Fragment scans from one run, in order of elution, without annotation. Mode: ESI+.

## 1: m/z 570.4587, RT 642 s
- Vs (>70%): 133.080	177.108
- S (30-70%): 247.202	291.229	371.227
- M (10-30%): 165.086	221.135	266.282	283.173	284.293	327.200	372.230	504.514
- W (<10%): 121.060	134.084	175.092	178.111	195.118	205.103	209.113	239.145	248.206	265.163	282.278	283.261	285.298	292.233	311.293	315.177	328.203	403.232	505.519	522.527

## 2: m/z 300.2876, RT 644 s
- Vs (>70%): 183.133	212.233	242.245	256.261
- S (30-70%): 119.082	121.096	135.111	149.126	161.127	169.118	189.860	190.867	199.856	202.864	215.885	282.276	298.346
- M (10-30%): 113.054	123.110	128.138	153.122	154.995	162.122	170.004	172.858	191.138	192.868	204.863	207.871	210.880	217.879	233.896	254.246	257.263	297.294	298.308

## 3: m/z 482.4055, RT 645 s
- Vs (>70%): 133.080	283.173	480.514
- S (30-70%): 177.107	223.060
- M (10-30%): 195.119	239.145	281.049	284.176	299.060
- W (<10%): 134.084	151.091	154.117	165.086	170.114	178.111	207.028	209.113	221.135	224.059	225.041	240.149	245.223	247.202	256.261	263.235	266.996	277.213	280.262	282.050	283.046	283.261	291.230	315.179	355.070	371.796

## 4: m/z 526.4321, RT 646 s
- Vs (>70%): 133.080	177.107
- S (30-70%): 247.202	291.230	327.200
- M (10-30%): 165.086	209.113	221.134	239.145	283.172	359.206
- W (<10%): 121.059	134.083	147.075	155.102	163.107	178.110	179.175	194.111	195.119	210.108	220.126	242.245	245.223	248.205	261.218	274.915	277.214	279.228	280.260	284.293	292.234	318.238	328.203	506.531	507.531

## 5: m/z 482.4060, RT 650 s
- Vs (>70%): 480.515
- S (30-70%): 133.081
- M (10-30%): 165.086	177.108	239.146	247.203	283.173	283.261
- W (<10%): 121.059	168.134	195.119	209.113	223.059	256.260	261.219	263.235	277.214	281.050	291.230	315.179	470.349

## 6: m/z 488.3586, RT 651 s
- Vs (>70%): 283.261
- S (30-70%): 470.348
- M (10-30%): 165.087	214.104	284.265	318.237	488.365
- W (<10%): 121.061	133.080	196.093	198.951	209.113	210.107	219.109	232.114	234.107	245.126	247.202	260.149	291.230	315.179	382.295	471.353

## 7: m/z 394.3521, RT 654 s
- Vs (>70%): 158.149	195.118
- S (30-70%): 133.081	151.091	379.315
- M (10-30%): 115.958	135.111	140.982	142.117	145.095	149.018	156.133	160.000	166.079	170.990	177.107	185.993	187.072	192.007	196.121	227.196	236.018	238.052	256.260	295.273	296.293	302.243	350.229	361.306	380.314
- W (<10%): 134.086	163.143	170.113	203.175	247.203	342.149

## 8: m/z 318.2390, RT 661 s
- Vs (>70%): 255.229
- S (30-70%): 133.924	135.921	256.262
- M (10-30%): 121.097	135.113	147.113	149.127	155.991	158.004	167.140	172.128	179.139	215.862	219.171	220.174	233.853	233.873	235.848	243.893	256.233	280.261	318.239
- W (<10%): 119.079	142.118	145.096	152.989	161.129	183.997	189.860	202.015	219.208	227.197	236.847	251.860	257.265

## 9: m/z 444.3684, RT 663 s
- Vs (>70%): 311.293
- S (30-70%): 160.092
- M (10-30%): 312.296
- W (<10%): 170.006	178.102	352.679	353.178

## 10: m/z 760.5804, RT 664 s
- Vs (>70%): 133.080	177.107
- S (30-70%): 184.069	221.135	318.238	547.334
- M (10-30%): 134.084	155.101	172.128	178.111	194.112	226.069	263.235	283.173	302.243	309.191	319.243	327.199	334.234	336.249	364.245	366.261	506.529	507.532
- W (<10%): 131.065	195.000	205.101	206.110	265.163	283.260	304.258	348.213	353.215	390.168	548.338	575.504

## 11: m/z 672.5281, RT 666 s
- Vs (>70%): 133.080	177.107
- S (30-70%): 302.244	318.239	459.281
- M (10-30%): 155.102	170.113	194.111	221.134	261.219	263.236	277.215	279.228	280.261	283.173	303.246	319.241	332.219	334.234	348.212	348.249	350.229	350.266	364.245	366.261	374.302	378.224	415.253
- W (<10%): 172.128	175.092	178.111	220.128	245.224	320.255	336.251	346.272

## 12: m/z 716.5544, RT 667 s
- Vs (>70%): 177.107	310.157	313.272
- S (30-70%): 133.081	311.163	318.238	503.307
- M (10-30%): 194.112	226.062	240.077	279.228	308.142	314.276	366.260	385.202	402.206	403.213	424.451
- W (<10%): 175.091	178.111	184.068	198.030	221.135	254.093	265.162	296.255	302.243	312.167	327.199	329.178	336.249	352.178	358.215	364.244	384.196	640.436

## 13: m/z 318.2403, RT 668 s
- Vs (>70%): 256.260
- S (30-70%): 219.171	255.229
- M (10-30%): 233.852	256.230	257.265	280.260	298.272	318.239
- W (<10%): 119.081	123.111	133.096	135.112	137.100	139.071	142.118	147.111	153.121	155.101	155.987	157.984	158.004	161.130	170.006	172.003	174.016	183.169	203.136	215.861	235.848	250.215	265.917	269.264	302.246	316.208	316.296

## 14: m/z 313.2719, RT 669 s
- Vs (>70%): 256.261
- M (10-30%): 247.202	257.264
- W (<10%): 133.095	135.111	145.095	149.091	149.127	155.101	159.112	165.121	169.118	179.138	181.118	248.206	255.229	270.278	275.198

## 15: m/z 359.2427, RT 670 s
- Vs (>70%): 256.261	318.239
- S (30-70%): 293.209	310.309	316.224	338.340	355.282
- M (10-30%): 133.080	155.102	163.143	170.113	172.128	241.018	257.264	261.219	275.198	275.271	277.213	279.230	292.226	293.281	303.302	313.164	314.207	321.313	339.343	356.284	357.260
- W (<10%): 135.111	149.127	170.006	243.207	247.042	263.236	280.263	294.212

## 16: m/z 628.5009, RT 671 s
- Vs (>70%): 318.239
- S (30-70%): 133.080	177.107
- M (10-30%): 319.242	334.234	336.249	415.254
- W (<10%): 172.128	178.111	195.134	220.127	221.134	245.223	261.219	263.234	277.212	279.230	280.260	283.174	296.256	311.293	320.250	327.199	332.219	338.199	371.228	416.258	434.317

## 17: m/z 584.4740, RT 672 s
- Vs (>70%): 133.080	177.107
- S (30-70%): 371.227
- M (10-30%): 221.134	256.261	283.173	288.251	290.207	318.239	327.200
- W (<10%): 134.084	155.102	172.129	175.092	178.111	195.118	227.198	239.146	255.228	261.219	265.162	279.230	282.276	283.261	284.174	286.876	291.210	311.293	326.303	372.231	544.506	582.580

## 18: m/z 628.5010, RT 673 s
- Vs (>70%): 318.239
- M (10-30%): 133.080	177.107	195.134	319.242	334.234	336.250
- W (<10%): 149.128	155.101	167.139	169.118	172.129	220.127	221.134	245.223	261.220	263.234	277.215	279.230	280.262	288.249	296.255	320.252	332.219	335.237	355.068	415.254

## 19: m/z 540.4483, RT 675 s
- Vs (>70%): 133.080	177.108	256.261
- S (30-70%): 282.277	327.200
- M (10-30%): 221.134	239.146	257.264	283.172	283.280	284.292
- W (<10%): 134.084	170.113	178.111	195.119	210.105	220.127	247.239	248.124	261.218	263.235	264.265	265.250	280.262	283.261	284.177	298.271	311.174	311.292	318.240	328.204	492.515	536.575	537.491	537.580

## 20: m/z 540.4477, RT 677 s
- Vs (>70%): 133.080	177.108	256.261	327.200
- S (30-70%): 282.277
- M (10-30%): 178.111	194.111	210.106	221.134	239.145	257.264	280.261	283.173	283.262	283.280	328.203
- W (<10%): 134.084	170.113	195.118	220.127	261.218	264.266	265.251	277.215	284.177	284.260	284.293	298.273	300.288	311.291	313.272	396.383	441.803	536.575	537.393	537.580

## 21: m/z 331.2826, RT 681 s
- Vs (>70%): 142.982	156.998	170.006	171.014	184.022	185.029	220.127
- S (30-70%): 144.978	155.990	165.123	173.010	179.138	186.018	206.112	240.086
- M (10-30%): 119.080	121.095	135.113	145.096	151.106	153.123	155.101	163.143	170.990	174.000	175.008	183.996	187.024	198.039	199.044	217.881	238.070	240.266	241.093	277.214	327.381

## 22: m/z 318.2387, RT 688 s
- Vs (>70%): 255.229
- S (30-70%): 256.260	318.239
- M (10-30%): 116.066	133.925	135.111	135.921	147.075	155.990	157.986	163.143	170.008	172.022	183.997	219.172	220.174	244.045	256.232	262.056	315.177	316.262
- W (<10%): 119.081	133.095	149.129	159.113	172.001	172.127	183.132	185.992	187.107	212.197	254.245	298.274	301.143	302.244	316.177

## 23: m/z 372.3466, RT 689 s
- Vs (>70%): 311.293
- S (30-70%): 354.336	368.424
- M (10-30%): 283.261	312.296	324.325	369.297	369.427
- W (<10%): 137.101	249.161	250.168	268.262	308.292	325.328	355.338	368.388	369.389	370.301	370.431

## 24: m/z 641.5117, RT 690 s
- Vs (>70%): 318.239
- S (30-70%): 155.102	170.113	220.127	245.223	263.234	280.261
- M (10-30%): 152.102	167.102	172.128	194.111	261.219	277.214	279.230	281.265	283.261	302.244	311.292	319.242	332.218	334.234	350.229
- W (<10%): 125.091	128.138	133.096	135.112	142.117	153.086	168.133	179.174	184.129	246.226	264.238	296.256	298.271	338.198

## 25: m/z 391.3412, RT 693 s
- Vs (>70%): 158.149
- S (30-70%): 133.080	149.019	156.134	195.119	256.261	348.213	389.249
- M (10-30%): 114.086	133.094	147.110	151.091	155.102	155.991	157.097	157.985	158.005	159.983	161.091	171.145	177.108	206.110	212.196	220.126	227.196	228.937	249.162	250.168	258.061	283.264	296.329	297.333	352.393	360.160	375.303	388.391

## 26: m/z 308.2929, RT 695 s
- Vs (>70%): 270.277
- M (10-30%): 247.202	271.281
- W (<10%): 121.096	131.081	135.111	137.090	145.096	147.111	149.091	163.107	165.123	169.118	177.122	179.138	181.117	212.233	248.206	268.261	293.209	305.155

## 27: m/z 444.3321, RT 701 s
- Vs (>70%): 283.261
- S (30-70%): 352.678	444.338
- M (10-30%): 188.087	284.264	353.179	353.676	354.177
- W (<10%): 144.060	158.006	170.007	170.077	172.001	172.022	183.030	184.021	184.166	188.033	200.053	206.110	210.220	220.127	270.239	279.229	302.243	318.239	354.675	355.177	396.384	408.307	441.319	441.358

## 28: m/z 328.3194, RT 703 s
- Vs (>70%): 215.885	310.309	326.377
- S (30-70%): 311.293
- M (10-30%): 121.096	123.111	133.095	135.112	137.090	139.106	147.112	149.127	151.106	155.102	161.128	163.143	165.122	175.143	179.139	186.216	202.862	204.859	216.887	217.882	220.865	222.860	230.861	232.856	233.897	235.892	240.266	243.882	245.224	270.278	284.293
- W (<10%): 163.106

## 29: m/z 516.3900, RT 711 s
- Vs (>70%): 311.293
- S (30-70%): 498.380
- M (10-30%): 214.104	312.296	499.384
- W (<10%): 196.092	232.115	280.262	282.277	410.327	500.387

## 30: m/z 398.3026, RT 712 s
- Vs (>70%): 156.133	158.149	311.293	396.419
- S (30-70%): 256.261	283.261
- M (10-30%): 142.117	156.973	157.136	158.989	159.152	170.991	173.006	184.981	246.089	257.264	284.293	296.293	312.295	352.676	379.313	396.383
- W (<10%): 121.096	138.122	170.006	172.986	174.985	175.002	186.977	188.999	195.118	199.023	212.198	284.265	313.165	396.457

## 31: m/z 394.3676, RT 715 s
- Vs (>70%): 156.133	158.149
- S (30-70%): 256.260
- M (10-30%): 195.118	284.293	379.314
- W (<10%): 121.096	123.110	128.138	133.080	138.123	142.117	149.018	157.137	159.151	167.987	170.005	170.989	172.110	177.108	185.006	194.111	208.037	295.272	296.293	302.242	310.306	348.215	380.315	394.367

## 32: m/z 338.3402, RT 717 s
- Vs (>70%): 220.127
- S (30-70%): 135.111	261.219	278.246	336.250
- M (10-30%): 109.095	121.097	131.079	133.095	142.154	145.096	147.110	149.091	149.127	153.122	154.118	155.990	159.112	161.127	163.143	167.137	169.982	170.006	173.127	184.022	206.111	221.130	233.224	240.230	243.208	251.233	256.260	280.261	295.276	296.329	297.287

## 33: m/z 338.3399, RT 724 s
- Vs (>70%): 220.128
- S (30-70%): 121.096	135.111	149.127	243.207	261.219	278.246	280.262	295.274	336.250
- M (10-30%): 123.111	125.090	133.096	137.127	139.069	139.106	147.112	149.091	151.107	153.122	154.118	159.110	161.128	163.106	163.143	167.989	169.116	170.007	206.112	219.207	240.228	256.261	279.233	284.292	296.330	297.288

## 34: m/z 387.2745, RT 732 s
- Vs (>70%): 385.292
- S (30-70%): 338.341	341.304
- M (10-30%): 241.018	321.314	339.344	341.198	383.371
- W (<10%): 133.081	144.133	155.102	195.118	208.992	223.007	233.028	235.024	237.112	243.014	247.045	263.236	267.265	280.261	282.276	284.293	303.302	322.317	324.324	342.201	342.308	343.194	359.209	383.275	383.312	384.316	384.375	387.271

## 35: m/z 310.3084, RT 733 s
- Vs (>70%): 268.297
- S (30-70%): 121.096	125.091	135.112	149.128	247.203	270.277
- M (10-30%): 114.086	123.111	128.102	133.095	139.106	142.117	147.112	149.091	153.122	155.102	163.106	163.143	165.123	167.138	169.118	177.159	179.138	191.176	226.249	248.208	251.233	252.266	266.282	269.301	275.199	292.297	293.211	293.282	310.309

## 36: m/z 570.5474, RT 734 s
- Vs (>70%): 283.261	311.293
- M (10-30%): 284.265	312.296	570.547
- W (<10%): 284.292

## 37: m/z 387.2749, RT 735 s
- Vs (>70%): 385.292
- S (30-70%): 338.341
- W (<10%): 241.018	280.262	282.277	284.292	303.303	321.314	324.324	339.345	341.198	341.304	342.308	383.313	383.369	384.318

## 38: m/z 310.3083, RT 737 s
- Vs (>70%): 247.203	270.277
- S (30-70%): 121.096	135.111	149.127	268.297
- M (10-30%): 111.074	123.111	125.091	128.102	131.080	133.095	135.074	137.091	139.106	145.096	147.112	149.091	153.122	155.101	159.112	161.126	163.107	163.144	165.122	167.138	169.117	179.138	183.133	248.206	256.261	268.261	271.281	275.198	293.210	310.309

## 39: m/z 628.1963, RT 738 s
- Vs (>70%): 355.069
- S (30-70%): 223.060	356.070
- M (10-30%): 155.102	220.127	245.223	263.234	266.997	280.262	281.049	318.239	334.234	341.017	357.067	359.027	371.101
- W (<10%): 133.081	169.118	172.128	177.107	194.111	207.029	224.061	261.218	279.230	282.049	283.047	283.262	285.007	297.080	299.060	311.293	336.250	342.016	358.067	429.089

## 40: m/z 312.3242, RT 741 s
- Vs (>70%): 312.324
- S (30-70%): 247.202
- M (10-30%): 121.096	135.111	149.127	165.122	169.117	179.138	255.229	256.261	268.298	270.277
- W (<10%): 119.081	123.112	125.090	133.096	139.107	142.117	145.096	147.111	149.091	151.107	153.122	155.101	159.111	163.107	163.143	167.138	181.155	193.155	248.206	268.261	275.199	277.215	293.210	310.309

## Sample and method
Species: Aspergillus fumigatus
Acquired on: impact II
Study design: Aspergillus fumigatus CBS144.89 was grown in three different media (AF6, YPD and EG:JM). The design compares metabolite profiles across media.
Medium: EG:JM
Strain: CBS144.89
Project: Aspergillus fumigatus CBS144.89 in different media
